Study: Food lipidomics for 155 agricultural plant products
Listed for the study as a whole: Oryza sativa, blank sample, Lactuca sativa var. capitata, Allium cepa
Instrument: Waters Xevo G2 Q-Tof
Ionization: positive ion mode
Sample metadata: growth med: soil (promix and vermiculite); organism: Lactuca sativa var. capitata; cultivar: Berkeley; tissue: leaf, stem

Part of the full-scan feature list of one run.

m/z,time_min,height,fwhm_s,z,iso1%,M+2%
872.570,8.94,1.2e3,14,-,-,-
878.819,8.94,7.5e2,3,-,-,-
917.853,8.94,6.9e2,2,-,-,-
810.800,8.94,4.7e2,3,-,-,-
575.502,8.94,3.2e2,1,-,-,-
149.023,8.94,8.2e2,3,-,-,-
782.511,8.94,4.6e2,2,-,-,-
1369.245,8.94,4.4e2,6,-,-,-
707.651,8.94,3.8e2,8,-,-,-
713.547,8.94,3.7e2,1,-,-,-
710.477,8.94,3.2e2,2,-,-,-
395.367,8.95,1.4e3,10,-,-,-
396.376,8.95,5.4e2,4,-,-,-
953.861,8.95,4.4e2,4,-,-,-
829.704,8.95,4.3e2,4,1,85,-
207.158,8.95,3.7e2,2,-,-,-
890.547,8.95,9.0e2,4,1,26,36
889.543,8.95,8.6e2,4,-,-,-
830.724,8.95,4.8e2,3,-,-,-
1227.370,8.95,4.2e2,3,-,-,-
829.726,8.95,3.2e2,4,-,-,-
425.806,8.95,3.2e2,4,-,-,-
811.788,8.95,3.1e2,3,-,-,-
952.831,8.96,1.4e3,1,-,-,-
978.857,8.96,7.8e2,6,-,-,-
410.381,8.96,6.5e2,3,-,-,-
697.600,8.96,4.2e2,2,-,-,-
1367.220,8.97,7.8e2,4,-,-,-
690.501,8.97,7.6e2,2,-,-,-
891.034,8.97,5.6e2,4,-,-,-
169.135,8.97,5.4e2,7,-,-,-
1228.861,8.97,4.6e2,2,-,-,-
758.584,8.97,4.3e2,6,-,-,-
902.811,8.97,1.2e3,4,1,81,-
953.814,8.97,5.2e2,8,-,-,-
719.653,8.97,3.0e2,3,-,-,-
695.656,8.98,6.4e2,4,-,-,-
802.745,8.98,5.7e2,5,-,-,-
720.668,8.98,4.6e2,6,-,-,-
954.844,8.98,4.3e2,3,-,-,-
